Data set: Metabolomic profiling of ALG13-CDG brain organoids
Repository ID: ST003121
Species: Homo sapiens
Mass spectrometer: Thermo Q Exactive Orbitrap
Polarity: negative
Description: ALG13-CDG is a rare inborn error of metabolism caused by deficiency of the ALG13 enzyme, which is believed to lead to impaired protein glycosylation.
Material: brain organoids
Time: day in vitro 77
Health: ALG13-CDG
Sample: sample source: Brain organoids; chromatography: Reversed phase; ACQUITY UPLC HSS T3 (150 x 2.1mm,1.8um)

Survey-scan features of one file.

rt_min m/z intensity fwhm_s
24.34 521.324 7.8e5 14
24.34 284.103 6.3e5 18
24.34 264.118 6.2e5 13
24.34 654.506 6.0e5 9
24.35 510.392 1.0e6 16
24.35 284.150 9.0e5 17
24.35 380.078 6.7e5 15
24.35 336.148 5.6e5 19
24.36 128.108 6.8e6 12
24.36 322.132 1.5e6 25
24.37 227.142 5.4e6 11
24.37 225.684 7.1e5 6
24.37 73.031 5.9e5 9
24.38 126.129 2.8e6 10
24.38 467.313 2.3e6 23
24.38 346.103 7.0e5 17
24.38 226.128 6.1e5 9
24.39 141.092 4.4e6 5
24.40 116.921 4.0e6 3
24.40 450.235 6.4e5 20
24.40 227.138 5.6e5 6
24.41 210.143 1.4e6 12
24.41 226.055 1.3e6 7
24.41 226.180 1.2e6 7
24.41 226.129 9.2e5 14
24.41 226.163 6.7e5 17
24.42 210.145 3.5e6 5
24.42 258.171 1.7e6 14
24.42 226.157 1.5e6 9
24.42 210.141 8.4e5 7
24.42 226.609 7.5e5 6
24.43 116.921 3.8e6 2
24.43 226.125 7.2e5 14
24.44 258.134 4.5e6 13
24.44 210.145 3.9e6 13
24.44 211.148 1.6e6 3
24.45 212.157 3.8e6 17
24.45 226.161 8.4e5 13
24.46 227.142 4.3e6 7
24.46 210.155 2.9e6 8
